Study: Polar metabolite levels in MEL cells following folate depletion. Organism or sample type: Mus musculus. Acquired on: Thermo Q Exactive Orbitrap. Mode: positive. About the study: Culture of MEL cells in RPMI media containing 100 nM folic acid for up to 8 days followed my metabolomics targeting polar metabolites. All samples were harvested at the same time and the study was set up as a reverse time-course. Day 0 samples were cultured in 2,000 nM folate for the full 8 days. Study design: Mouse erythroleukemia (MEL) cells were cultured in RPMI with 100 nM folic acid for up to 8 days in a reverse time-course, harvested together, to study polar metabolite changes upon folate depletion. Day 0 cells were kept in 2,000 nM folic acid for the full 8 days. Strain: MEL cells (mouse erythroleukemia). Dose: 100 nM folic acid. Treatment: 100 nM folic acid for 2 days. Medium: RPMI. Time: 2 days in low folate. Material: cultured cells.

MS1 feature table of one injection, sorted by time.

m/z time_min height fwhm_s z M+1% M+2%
307.896 19.32 1.1e5 20 - - -
594.832 19.32 1.1e5 10 - - -
498.357 19.32 1.1e5 4 - - -
292.908 19.32 1.1e5 4 - - -
531.329 19.32 1.0e5 4 - - -
425.365 19.32 9.3e4 6 - - -
433.882 19.32 8.9e4 10 - - -
261.130 19.32 8.9e4 16 - - -
334.864 19.32 8.8e4 4 - - -
728.822 19.35 1.1e5 6 - - -
296.051 19.35 8.5e4 4 - - -
175.119 19.37 1.2e5 14 - - -
613.338 19.37 9.8e4 9 - - -
467.842 19.37 7.4e4 4 - - -
90.091 19.37 7.2e4 27 - - -
454.842 19.37 7.1e4 10 - - -
308.885 19.39 3.6e5 24 - - -
128.993 19.39 3.5e5 13 - - -
128.905 19.39 2.1e5 13 - - -
136.950 19.39 1.4e5 26 - - -
624.329 19.39 1.2e5 6 - - -
91.743 19.39 1.2e5 9 - - -
644.339 19.39 9.3e4 6 - - -
484.895 19.42 5.1e5 44 - - -
206.943 19.42 2.8e5 23 - - -
162.953 19.42 2.0e5 14 - - -
87.092 19.42 1.1e5 32 - - -
186.944 19.42 1.0e5 17 - - -
173.078 19.42 7.7e4 10 - - -
168.138 19.42 7.3e4 23 - - -
180.964 19.44 3.0e5 20 - - -
378.905 19.44 9.5e4 21 - - -
272.915 19.44 7.8e4 10 - - -
226.936 19.44 7.7e4 11 - - -
166.951 19.44 6.8e4 6 - - -
140.971 19.46 5.5e5 20 - - -
162.929 19.46 3.4e5 27 - - -
128.959 19.49 5.4e5 11 - - -
128.963 19.49 2.1e5 21 - - -
128.914 19.49 1.8e5 6 - - -
128.945 19.49 1.3e5 6 - - -
692.783 19.49 1.2e5 11 - - -
714.767 19.49 1.0e5 10 - - -
124.087 19.49 7.6e4 22 - - -
228.232 19.49 7.1e4 26 - - -
568.784 19.51 2.9e5 9 - - -
396.874 19.51 2.7e5 10 - - -
564.838 19.51 1.7e5 10 - - -
670.803 19.51 1.5e5 9 - - -
608.775 19.51 1.2e5 7 - - -
674.747 19.51 1.1e5 9 - - -
374.892 19.51 8.7e4 12 - - -
732.801 19.51 8.5e4 7 - - -
583.275 19.51 7.8e4 14 - - -
144.921 19.51 7.6e4 10 - - -
96.957 19.51 7.0e4 17 - - -
754.783 19.51 6.9e4 7 - - -
546.803 19.52 1.4e5 9 - - -
330.876 19.52 7.5e4 6 - - -
396.848 19.54 8.1e5 11 1 5 5
462.820 19.54 5.5e5 9 1 5 -
440.838 19.54 3.4e5 9 - - -
542.857 19.54 3.0e5 9 1 7 -
502.838 19.54 2.4e5 7 - - -
480.856 19.54 2.4e5 9 - - -
502.812 19.54 2.3e5 10 - - -
608.802 19.54 1.6e5 7 - - -
586.820 19.54 1.4e5 12 - - -
630.783 19.54 1.2e5 13 - - -
648.820 19.54 1.1e5 10 - - -
652.764 19.54 1.1e5 10 - - -
418.856 19.54 4.3e5 9 1 3 4
524.820 19.54 1.8e5 7 - - -
312.892 19.56 7.0e5 9 1 4 6
224.912 19.56 2.8e5 12 - - -
584.758 19.56 1.2e5 7 - - -
284.867 19.56 1.2e5 9 - - -
686.776 19.56 8.6e4 6 - - -
708.757 19.56 8.0e4 6 - - -
646.757 19.56 7.2e4 6 - - -
268.902 19.56 2.5e5 10 - - -
518.812 19.56 9.6e4 6 - - -
500.869 19.56 7.4e4 9 - - -
478.794 19.58 3.5e5 7 1 5 15
228.909 19.58 2.2e5 10 - - -
558.831 19.58 1.9e5 7 - - -
496.830 19.58 1.7e5 7 - - -
518.787 19.58 1.4e5 7 - - -
562.775 19.58 9.0e4 6 - - -
580.812 19.58 8.6e4 7 - - -
324.859 19.58 7.2e4 7 - - -
412.822 19.59 4.2e5 6 1 3 14
434.830 19.59 2.2e5 7 - - -
540.794 19.59 7.8e4 7 - - -
372.829 19.61 6.6e5 7 1 5 14
350.847 19.61 6.2e5 8 - - -
412.848 19.61 1.9e5 9 - - -
218.895 19.61 1.8e5 10 - - -
456.812 19.61 1.5e5 7 - - -
222.917 19.61 1.4e5 12 - - -
534.760 19.61 1.0e5 4 - - -
290.910 19.61 9.6e4 9 - - -
196.938 19.61 9.4e4 10 - - -
534.786 19.61 9.1e4 7 - - -
600.732 19.61 9.1e4 6 - - -
596.786 19.61 8.2e4 6 - - -
494.768 19.61 2.0e5 6 - - -
352.845 19.61 8.6e4 8 - - -
388.803 19.63 5.0e5 8 1 4 18
428.796 19.63 2.8e5 7 1 3 21
574.804 19.63 1.7e5 9 - - -
472.786 19.63 1.4e5 6 - - -
300.841 19.63 9.0e4 9 - - -
240.886 19.63 7.8e4 9 - - -
328.865 19.64 4.2e5 9 1 2 17
450.804 19.64 1.9e5 7 - - -
366.821 19.66 6.1e5 9 1 5 19
244.883 19.66 2.4e5 10 - - -
510.742 19.66 2.1e5 6 - - -
178.903 19.66 1.8e5 14 - - -
306.883 19.66 1.5e5 10 - - -
284.876 19.66 1.3e5 9 - - -
512.804 19.66 1.3e5 7 - - -
612.759 19.66 9.9e4 9 - - -
550.759 19.66 9.0e4 7 - - -
446.768 19.66 7.3e4 6 - - -
444.770 19.66 2.0e5 7 - - -
488.761 19.66 1.4e5 6 - - -
344.839 19.68 7.5e5 10 1 5 19
428.821 19.68 2.6e5 7 1 3 24
590.778 19.68 2.4e5 9 - - -
526.716 19.68 2.2e5 6 - - -
466.778 19.68 2.1e5 9 - - -
528.778 19.68 2.0e5 7 - - -
156.945 19.68 1.7e5 14 - - -
628.734 19.68 1.6e5 9 - - -
406.775 19.68 1.3e5 8 - - -
406.840 19.68 1.1e5 9 - - -
122.945 19.68 8.3e4 12 - - -
506.732 19.68 7.6e4 7 - - -
712.716 19.68 7.5e4 6 - - -
304.862 19.68 7.2e4 9 - - -
650.715 19.68 7.1e4 6 - - -
404.777 19.69 4.6e5 8 - - -
444.795 19.71 4.5e5 11 1 5 33
340.803 19.71 3.2e5 10 - - -
80.954 19.71 2.3e5 19 - - -
460.744 19.71 1.9e5 8 - - -
504.734 19.71 1.8e5 6 - - -
238.891 19.71 1.8e5 16 - - -
234.869 19.71 1.8e5 13 - - -
542.690 19.71 1.8e5 9 - - -
566.733 19.71 1.3e5 9 - - -
316.814 19.71 1.1e5 13 - - -
728.690 19.71 1.1e5 7 - - -
544.688 19.71 9.5e4 6 - - -
766.645 19.71 9.0e4 6 - - -
666.690 19.71 8.9e4 9 - - -
420.751 19.73 5.0e5 13 1 2 38
482.752 19.73 3.6e5 11 1 4 36
176.883 19.73 2.2e5 7 - - -
558.663 19.73 1.9e5 13 - - -
164.897 19.73 1.8e5 20 - - -
608.750 19.73 1.6e5 13 - - -
320.836 19.73 1.3e5 14 - - -
546.750 19.73 1.1e5 12 - - -
560.661 19.73 8.9e4 14 - - -
462.743 19.73 8.4e4 6 - - -
604.690 19.73 8.1e4 7 - - -
664.680 19.73 7.2e4 14 - - -
100.112 19.73 7.1e4 17 - - -
520.708 19.73 2.2e5 13 - - -
606.752 19.75 3.9e5 13 - - -
544.752 19.75 3.3e5 12 - - -
644.708 19.75 2.9e5 13 - - -
582.707 19.75 2.0e5 12 - - -
744.664 19.75 1.7e5 13 - - -
682.663 19.75 1.7e5 13 - - -
506.796 19.75 1.4e5 10 - - -
620.663 19.75 1.2e5 12 - - -
584.705 19.75 9.1e4 9 - - -
478.716 19.75 7.0e4 12 - - -
402.765 19.76 8.0e4 10 - - -
322.857 19.78 5.3e5 15 1 1 22
176.883 19.78 4.0e5 17 - - -
462.767 19.78 3.9e5 19 - - -
422.814 19.78 2.9e5 19 - - -
782.619 19.78 2.0e5 13 - - -
476.718 19.78 1.8e5 10 - - -
646.706 19.78 1.4e5 13 - - -
746.663 19.78 9.9e4 9 - - -
630.679 19.78 9.4e4 9 - - -
522.706 19.78 8.7e4 12 - - -
774.547 19.78 8.4e4 20 - - -
362.811 19.78 4.2e5 19 - - -
302.809 19.80 2.0e5 20 - - -
524.768 19.80 1.6e5 16 - - -
220.864 19.80 1.2e5 22 - - -
424.812 19.80 9.1e4 16 - - -
784.617 19.80 9.0e4 12 - - -
